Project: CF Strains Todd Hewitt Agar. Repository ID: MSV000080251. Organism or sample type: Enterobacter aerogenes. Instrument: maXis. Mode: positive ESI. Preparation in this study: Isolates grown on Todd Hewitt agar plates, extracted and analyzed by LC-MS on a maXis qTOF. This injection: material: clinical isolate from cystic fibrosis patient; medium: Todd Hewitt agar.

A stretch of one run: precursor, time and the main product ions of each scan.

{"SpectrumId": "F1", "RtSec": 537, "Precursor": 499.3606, "peaks": [[125.1271, 11], [135.0056, 10], [158.9713, 9], [179.0242, 9], [205.1218, 10], [335.0910, 13], [335.2187, 15], [336.2319, 9], [356.2482, 10], [392.6630, 10], [456.8933, 9], [496.4902, 10], [497.3454, 9], [499.3605, 100]]}

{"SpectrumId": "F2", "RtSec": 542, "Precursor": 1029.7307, "peaks": [[221.1684, 7], [242.9945, 7], [365.1365, 14], [365.2626, 7], [367.2096, 7], [367.2823, 100], [368.2826, 20], [368.4273, 16], [369.2030, 10], [369.2706, 9], [369.3857, 8], [685.4352, 57], [685.5744, 8], [686.4305, 19]]}

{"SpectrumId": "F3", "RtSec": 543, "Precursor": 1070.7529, "peaks": [[221.1763, 34], [236.1680, 22], [250.1783, 28], [251.1775, 19], [266.1729, 16], [405.3319, 19], [406.3299, 46], [407.3253, 18], [408.3064, 27], [409.3041, 16], [411.3087, 52], [685.4349, 100], [686.4352, 53], [687.4418, 29]]}

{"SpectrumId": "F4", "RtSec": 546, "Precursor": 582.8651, "peaks": [[87.0434, 74], [227.1984, 64], [229.1412, 59], [255.1634, 60], [309.1642, 58], [327.2404, 100], [354.8383, 58], [383.2146, 58], [399.3242, 66], [416.2195, 76], [418.2376, 74], [466.1858, 61], [521.4185, 77], [567.4118, 78]]}

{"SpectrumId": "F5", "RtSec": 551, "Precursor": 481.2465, "peaks": [[141.0894, 14], [152.0671, 15], [181.0510, 17], [208.9973, 14], [217.1536, 13], [235.0571, 13], [267.2296, 16], [275.0804, 35], [276.1188, 19], [363.1658, 13], [399.1768, 13], [443.1700, 16], [462.2834, 14], [481.2479, 100]]}

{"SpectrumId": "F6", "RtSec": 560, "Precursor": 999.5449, "peaks": [[187.1282, 10], [238.0313, 8], [302.0546, 10], [332.8280, 8], [335.2233, 13], [337.1046, 100], [337.1833, 8], [337.8444, 10], [338.1076, 31], [340.3886, 8], [341.2232, 14], [504.8664, 8], [685.4348, 15], [686.4362, 14]]}

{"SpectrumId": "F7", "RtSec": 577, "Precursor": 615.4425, "peaks": [[84.0902, 10], [144.0778, 9], [155.0873, 9], [213.0720, 10], [226.1058, 10], [313.3046, 13], [377.2176, 10], [403.2039, 13], [479.2292, 9], [479.3249, 9], [554.3373, 11], [611.8755, 9], [612.5699, 9], [615.4433, 100]]}

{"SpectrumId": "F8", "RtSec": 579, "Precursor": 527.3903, "peaks": [[87.0453, 6], [89.0580, 5], [98.9300, 5], [122.1057, 5], [171.1308, 6], [223.1251, 5], [239.1516, 6], [340.7585, 5], [390.3458, 5], [395.2905, 5], [413.3935, 5], [468.2141, 4], [489.2825, 5], [527.3898, 100]]}

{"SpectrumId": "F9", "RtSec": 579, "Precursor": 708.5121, "peaks": [[363.1739, 7], [453.1698, 7], [495.2656, 53], [496.2675, 25], [497.2745, 10], [551.3295, 100], [552.3301, 38], [607.3885, 70], [608.3933, 43], [609.4033, 12], [618.6229, 7], [663.4539, 72], [664.4590, 22], [665.4564, 10]]}

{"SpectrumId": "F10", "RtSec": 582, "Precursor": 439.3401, "peaks": [[84.0813, 10], [91.0558, 7], [170.1960, 9], [175.1460, 9], [235.1293, 8], [240.2567, 8], [308.1690, 8], [313.1902, 8], [401.2734, 8], [419.3730, 7], [420.3832, 8], [437.1815, 8], [437.2383, 9], [439.3380, 100]]}

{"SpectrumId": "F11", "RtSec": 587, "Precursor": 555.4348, "peaks": [[86.1093, 19], [146.9795, 20], [190.1294, 74], [191.1052, 48], [208.1323, 25], [216.0975, 27], [236.1259, 100], [254.1353, 56], [391.2760, 54], [397.4747, 20], [513.3647, 21], [552.3331, 44], [553.3478, 24], [553.3859, 31]]}

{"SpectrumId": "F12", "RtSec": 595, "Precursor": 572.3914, "peaks": [[200.8702, 12], [202.1203, 20], [248.1343, 16], [299.2997, 12], [400.2475, 20], [457.2937, 13], [460.2646, 38], [461.2685, 14], [462.2700, 25], [466.2545, 13], [510.3519, 13], [512.3749, 20], [569.3123, 15], [572.3887, 100]]}

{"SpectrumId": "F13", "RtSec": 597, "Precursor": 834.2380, "peaks": [[221.0840, 17], [233.1735, 16], [241.0902, 25], [281.0480, 22], [299.0589, 39], [300.0602, 22], [341.0135, 16], [355.0717, 100], [356.0741, 38], [357.0631, 30], [359.0380, 18], [369.1251, 19], [415.0328, 17], [503.1020, 20]]}

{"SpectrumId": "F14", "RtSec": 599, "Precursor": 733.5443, "peaks": [[133.0842, 15], [184.0727, 9], [343.2360, 9], [367.2269, 8], [389.2518, 8], [404.3089, 9], [415.2261, 9], [416.2840, 8], [572.3848, 9], [591.5283, 15], [621.4931, 8], [731.4319, 10], [731.4882, 10], [733.5415, 100]]}

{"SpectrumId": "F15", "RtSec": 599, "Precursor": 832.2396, "peaks": [[225.0429, 22], [239.0934, 26], [281.0519, 25], [299.0638, 74], [341.0228, 23], [355.0701, 100], [356.0694, 38], [357.0678, 39], [415.0279, 24], [429.0872, 30], [431.0828, 19], [491.0513, 19], [577.1116, 20], [664.4692, 21]]}

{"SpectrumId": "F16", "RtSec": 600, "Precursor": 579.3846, "peaks": [[87.9098, 18], [95.0924, 20], [132.1015, 18], [169.1108, 24], [185.1153, 20], [221.1532, 18], [238.1410, 18], [291.2380, 18], [360.3225, 16], [467.2591, 17], [468.2651, 24], [541.4576, 17], [577.3793, 27], [579.3882, 100]]}

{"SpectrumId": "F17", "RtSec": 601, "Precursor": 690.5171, "peaks": [[117.0860, 9], [242.2848, 10], [291.2208, 9], [447.2904, 9], [517.1548, 9], [563.4590, 11], [576.3052, 9], [632.4382, 10], [680.6627, 10], [686.4379, 29], [687.4408, 100], [687.5088, 17], [688.4394, 28], [690.5240, 34]]}

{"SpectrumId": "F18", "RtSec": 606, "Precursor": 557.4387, "peaks": [[87.0453, 3], [129.9263, 3], [147.1412, 3], [184.8895, 3], [283.2574, 3], [299.2377, 3], [443.4046, 3], [484.0154, 3], [515.2722, 4], [525.3569, 4], [554.3636, 3], [555.2274, 3], [555.4479, 3], [557.4381, 100]]}

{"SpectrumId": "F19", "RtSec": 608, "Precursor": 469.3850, "peaks": [[123.1203, 4], [158.0324, 4], [172.1203, 3], [194.9276, 3], [198.9677, 3], [199.9751, 4], [212.2285, 4], [223.1266, 3], [228.1311, 4], [242.9508, 4], [290.9702, 4], [354.3365, 4], [431.3068, 4], [469.3857, 100]]}

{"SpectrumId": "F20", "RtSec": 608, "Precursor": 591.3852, "peaks": [[157.0867, 18], [193.0452, 19], [211.0572, 29], [213.0726, 18], [221.1373, 18], [229.0689, 27], [309.3257, 32], [310.3055, 39], [423.1793, 19], [479.2642, 19], [497.2957, 18], [588.5630, 22], [589.4416, 18], [591.3817, 100]]}

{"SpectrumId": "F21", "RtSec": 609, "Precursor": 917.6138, "peaks": [[415.1773, 57], [416.1794, 15], [471.2389, 51], [472.2384, 24], [527.3004, 100], [563.2297, 22], [581.2386, 46], [637.3003, 49], [638.3005, 18], [675.3544, 16], [693.3630, 21], [694.3710, 17], [731.4199, 21], [732.4142, 17]]}

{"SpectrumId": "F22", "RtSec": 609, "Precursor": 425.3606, "peaks": [[49.0558, 5], [78.9594, 6], [139.0545, 5], [153.1282, 6], [175.0513, 5], [202.1798, 5], [256.2571, 6], [293.1380, 6], [324.3282, 10], [381.0814, 5], [381.4052, 6], [412.3677, 5], [422.3214, 5], [425.3600, 100]]}

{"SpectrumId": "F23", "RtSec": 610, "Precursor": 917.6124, "peaks": [[206.1362, 19], [415.1730, 44], [471.2381, 100], [472.2372, 19], [527.3011, 70], [528.2979, 22], [581.2339, 55], [582.2412, 25], [637.2969, 68], [676.3526, 19], [693.3593, 24], [731.4166, 28], [732.4168, 18], [749.4257, 21]]}

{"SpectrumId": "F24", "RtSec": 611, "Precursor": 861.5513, "peaks": [[199.1339, 24], [244.1700, 18], [415.1711, 100], [416.1767, 25], [471.2352, 46], [472.2374, 31], [527.2982, 55], [528.3029, 40], [563.2254, 27], [564.2205, 21], [582.2512, 18], [583.3575, 22], [619.2845, 32], [861.5517, 34]]}

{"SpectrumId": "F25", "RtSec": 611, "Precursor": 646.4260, "peaks": [[157.1222, 17], [177.1192, 21], [206.1362, 20], [215.1665, 19], [216.1678, 23], [221.1799, 19], [246.1652, 18], [265.1798, 19], [273.2032, 23], [437.1393, 17], [533.0165, 18], [643.4812, 24], [644.4030, 19], [646.4246, 100]]}

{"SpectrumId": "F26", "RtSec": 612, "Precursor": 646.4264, "peaks": [[139.0753, 17], [142.9442, 15], [157.1239, 32], [163.1460, 14], [177.1216, 17], [179.0849, 15], [200.9122, 14], [296.1949, 17], [313.2141, 18], [337.1018, 14], [413.2878, 16], [503.3158, 15], [642.0938, 14], [646.4240, 100]]}

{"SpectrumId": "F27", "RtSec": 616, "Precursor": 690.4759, "peaks": [[87.0492, 12], [89.0582, 7], [115.0796, 7], [141.0922, 7], [177.1182, 13], [206.1393, 7], [207.1456, 8], [316.2129, 7], [506.3775, 7], [633.4963, 7], [687.4525, 19], [687.5536, 7], [688.4783, 100], [690.4813, 31]]}

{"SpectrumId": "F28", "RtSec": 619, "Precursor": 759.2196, "peaks": [[221.0875, 31], [239.0933, 19], [281.0511, 32], [283.0429, 19], [299.0624, 57], [356.0722, 20], [359.0272, 32], [415.0279, 26], [415.0413, 24], [503.1082, 19], [504.1031, 30], [756.4915, 100], [756.9920, 87], [757.4979, 56]]}

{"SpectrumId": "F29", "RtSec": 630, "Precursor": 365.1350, "peaks": [[70.0777, 100], [180.0948, 86], [183.1865, 66], [198.2193, 59], [233.7440, 46], [246.2932, 52], [248.2939, 32], [284.1373, 35], [284.2881, 38], [317.3053, 89], [319.1493, 51], [349.3065, 61]]}

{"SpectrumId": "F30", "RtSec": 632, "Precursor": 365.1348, "peaks": [[88.0758, 100], [109.1006, 92], [156.1142, 63], [162.0538, 62], [183.1867, 38], [184.8857, 60], [256.2665, 52], [331.1938, 63], [349.3253, 55], [363.2042, 71], [363.3102, 42], [365.1313, 45]]}
